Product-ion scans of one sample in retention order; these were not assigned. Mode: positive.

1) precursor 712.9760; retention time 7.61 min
311.2937 : 100.0 | 712.9773 : 43.1 | 312.3005 : 31.2 | 89.0576 : 17.5 | 133.0847 : 15.0 | 709.4581 : 11.1 | 704.4581 : 10.8 | 221.1430 : 8.8 | 704.9697 : 8.7 | 297.2812 : 6.9

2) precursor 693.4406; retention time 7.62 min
693.4398 : 100.0 | 311.2943 : 14.1 | 690.9598 : 12.1 | 691.4623 : 11.1 | 682.4512 : 3.0 | 312.2958 : 2.7 | 133.0851 : 2.1 | 690.5133 : 2.1 | 177.1111 : 1.7 | 682.9522 : 1.7

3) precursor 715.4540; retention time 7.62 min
715.4540 : 100.0 | 311.2946 : 15.6 | 713.4764 : 15.3 | 712.9715 : 8.7 | 312.2989 : 2.5 | 177.1123 : 1.7 | 285.2778 : 1.7 | 704.9593 : 1.7 | 89.0556 : 1.5 | 133.0849 : 1.4

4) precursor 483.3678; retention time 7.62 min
483.3695 : 100.0 | 481.3241 : 32.9 | 481.8230 : 13.0 | 171.1000 : 10.8 | 125.0965 : 10.2 | 83.0840 : 5.6 | 97.0988 : 4.8 | 189.1133 : 3.4 | 89.0566 : 2.6 | 85.0985 : 2.2

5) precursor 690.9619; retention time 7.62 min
311.2949 : 100.0 | 690.9628 : 40.7 | 312.2941 : 20.2 | 133.0842 : 14.0 | 687.4920 : 12.5 | 688.4885 : 9.9 | 89.0568 : 9.4 | 177.1099 : 7.3 | 682.4491 : 6.6 | 682.9500 : 5.5

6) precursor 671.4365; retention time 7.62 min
671.4268 : 100.0 | 311.2931 : 28.7 | 669.4471 : 9.8 | 312.2955 : 7.4 | 668.9524 : 5.1 | 177.1120 : 3.8 | 89.0570 : 3.4 | 133.0836 : 2.2 | 660.4517 : 1.6 | 668.4426 : 1.4

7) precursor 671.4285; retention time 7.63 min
671.4271 : 100.0 | 311.2946 : 16.4 | 668.9539 : 11.2 | 669.4490 : 10.3 | 312.2961 : 4.0 | 221.1392 : 2.0 | 133.0828 : 2.0 | 177.1120 : 1.8 | 89.0581 : 1.6 | 661.4355 : 1.2

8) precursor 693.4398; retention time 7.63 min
693.4414 : 100.0 | 311.2931 : 12.5 | 690.9648 : 10.3 | 691.4640 : 8.1 | 690.4836 : 6.2 | 312.2954 : 3.7 | 689.4889 : 3.2 | 89.0575 : 2.8 | 689.4494 : 1.0 | 682.4498 : 1.0

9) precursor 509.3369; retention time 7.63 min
509.3381 : 100.0 | 507.3535 : 6.3 | 89.0578 : 6.1 | 498.3466 : 5.1 | 188.1017 : 4.6 | 85.0978 : 4.2 | 155.0986 : 4.1 | 357.2658 : 3.9 | 285.2808 : 3.8 | 187.1479 : 3.6

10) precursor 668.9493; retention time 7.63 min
311.2935 : 100.0 | 668.9471 : 69.6 | 89.0568 : 25.5 | 184.0719 : 23.2 | 312.2984 : 21.6 | 666.4453 : 19.1 | 667.4433 : 17.7 | 665.4382 : 15.7 | 297.2785 : 13.5 | 660.4286 : 12.0

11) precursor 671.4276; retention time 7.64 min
671.4283 : 100.0 | 669.4528 : 11.9 | 311.2958 : 10.5 | 668.9508 : 10.2 | 312.2994 : 2.2 | 133.0845 : 1.4 | 660.9232 : 1.4 | 177.1144 : 1.2 | 660.4356 : 1.2 | 651.4459 : 1.0

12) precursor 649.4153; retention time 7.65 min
649.4153 : 100.0 | 311.2949 : 19.3 | 646.9354 : 6.3 | 312.2997 : 4.6 | 647.4449 : 3.7 | 646.4617 : 3.3 | 89.0565 : 2.1 | 133.0857 : 2.1 | 175.1305 : 1.5 | 221.1367 : 1.4

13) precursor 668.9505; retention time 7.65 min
311.2934 : 100.0 | 668.9524 : 63.6 | 666.4346 : 28.4 | 660.4406 : 24.5 | 184.0712 : 20.9 | 133.0827 : 20.4 | 89.0570 : 18.7 | 312.2984 : 15.1 | 665.4268 : 11.3 | 276.1562 : 8.8

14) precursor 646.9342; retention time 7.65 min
311.2952 : 100.0 | 646.9349 : 40.1 | 312.2996 : 14.6 | 133.0856 : 11.5 | 643.4382 : 10.8 | 177.1114 : 10.5 | 644.4487 : 8.9 | 117.0886 : 8.0 | 639.4348 : 8.0 | 221.1395 : 7.5

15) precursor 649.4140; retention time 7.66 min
649.4149 : 100.0 | 311.2956 : 11.3 | 646.9343 : 9.3 | 647.4410 : 7.8 | 646.4608 : 3.8 | 312.2934 : 2.5 | 638.4225 : 1.8 | 89.0583 : 1.6 | 117.0905 : 1.5 | 638.9271 : 1.3

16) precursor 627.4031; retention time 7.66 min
627.4014 : 100.0 | 311.2930 : 21.0 | 625.4273 : 6.6 | 624.0308 : 5.6 | 312.2971 : 5.1 | 133.0853 : 3.4 | 624.9329 : 2.5 | 439.3521 : 2.1 | 89.0565 : 1.7 | 425.3807 : 1.7

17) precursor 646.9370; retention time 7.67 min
311.2933 : 100.0 | 646.9359 : 82.0 | 643.4785 : 23.9 | 644.4785 : 21.1 | 645.3969 : 20.1 | 312.3010 : 15.5 | 175.1269 : 15.2 | 638.4240 : 15.2 | 643.4238 : 13.9 | 117.0884 : 10.7

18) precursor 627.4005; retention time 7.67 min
627.4016 : 100.0 | 311.2974 : 11.0 | 625.4274 : 5.4 | 624.9193 : 4.2 | 312.2976 : 3.3 | 624.0352 : 2.8 | 439.3593 : 1.6 | 133.0843 : 1.4 | 616.9025 : 1.4 | 616.4138 : 1.3

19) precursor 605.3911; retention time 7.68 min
605.3890 : 100.0 | 311.2941 : 22.1 | 602.4304 : 7.4 | 603.4271 : 6.4 | 312.2959 : 5.3 | 177.1100 : 4.5 | 602.9073 : 3.5 | 133.0832 : 3.5 | 89.0560 : 2.0 | 594.3948 : 1.9

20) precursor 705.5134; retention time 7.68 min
705.5137 : 100.0 | 703.4926 : 3.0 | 703.4454 : 2.2 | 702.4935 : 2.1 | 703.3969 : 1.3 | 286.2767 : 0.9 | 701.5604 : 0.9 | 702.4427 : 0.9 | 649.4287 : 0.9 | 184.0731 : 0.8

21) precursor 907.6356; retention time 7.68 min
907.6378 : 100.0 | 904.6833 : 3.8 | 905.6306 : 2.9 | 905.7048 : 2.4 | 903.6072 : 1.7 | 904.6028 : 1.7 | 905.5709 : 1.5 | 485.3599 : 1.4 | 904.5607 : 1.3 | 843.6516 : 0.8

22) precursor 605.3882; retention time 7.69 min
605.3875 : 100.0 | 311.2946 : 11.2 | 602.9077 : 4.6 | 603.4174 : 3.6 | 602.4325 : 2.9 | 89.0565 : 2.3 | 312.2946 : 2.1 | 133.0850 : 1.8 | 602.3755 : 1.4 | 594.8890 : 1.3

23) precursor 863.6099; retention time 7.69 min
863.6096 : 100.0 | 860.6586 : 2.8 | 861.5654 : 1.9 | 861.6135 : 1.6 | 860.5936 : 1.4 | 859.5612 : 1.1 | 859.6544 : 1.0 | 423.3506 : 0.8 | 859.4832 : 0.8 | 605.3896 : 0.6

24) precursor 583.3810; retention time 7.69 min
583.3757 : 100.0 | 311.2945 : 28.0 | 312.2957 : 5.8 | 133.0840 : 4.5 | 89.0576 : 3.6 | 177.1114 : 3.6 | 581.3912 : 2.9 | 221.1353 : 2.1 | 581.8770 : 2.1 | 580.3622 : 1.6

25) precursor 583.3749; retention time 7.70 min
583.3752 : 100.0 | 311.2939 : 13.9 | 580.8984 : 3.5 | 581.3995 : 2.7 | 312.2976 : 2.6 | 133.0868 : 2.4 | 89.0581 : 2.3 | 177.1144 : 1.6 | 572.3845 : 1.4 | 188.1032 : 1.2

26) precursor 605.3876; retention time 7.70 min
605.3879 : 100.0 | 311.2958 : 8.0 | 603.4185 : 5.5 | 602.9155 : 3.9 | 312.2961 : 3.1 | 602.4301 : 3.0 | 594.3939 : 2.6 | 602.4680 : 2.4 | 89.0581 : 2.0 | 594.8893 : 1.6

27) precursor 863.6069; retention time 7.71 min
863.6095 : 100.0 | 861.5952 : 3.6 | 860.6623 : 2.9 | 859.5790 : 2.5 | 860.5616 : 2.2 | 859.6345 : 2.0 | 843.6003 : 1.4 | 861.6504 : 1.4 | 859.5211 : 1.2 | 860.4812 : 1.1

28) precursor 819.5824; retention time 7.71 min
819.5831 : 100.0 | 817.5677 : 5.3 | 184.0729 : 5.1 | 133.0849 : 1.5 | 816.5443 : 1.4 | 816.6334 : 1.3 | 815.5735 : 1.3 | 817.6727 : 1.1 | 815.6377 : 1.1 | 815.7099 : 0.9

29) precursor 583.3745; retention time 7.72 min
583.3738 : 100.0 | 311.2942 : 10.0 | 580.9011 : 3.9 | 581.4014 : 3.2 | 312.2988 : 2.5 | 572.3865 : 1.5 | 133.0862 : 1.3 | 89.0582 : 1.2 | 572.8724 : 1.0 | 210.1158 : 1.0

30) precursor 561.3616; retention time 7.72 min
561.3618 : 100.0 | 311.2926 : 17.9 | 312.2955 : 3.5 | 559.3936 : 2.2 | 221.1381 : 2.0 | 550.3703 : 1.4 | 89.0592 : 1.4 | 558.4021 : 1.1 | 85.0972 : 1.0 | 551.3723 : 0.9
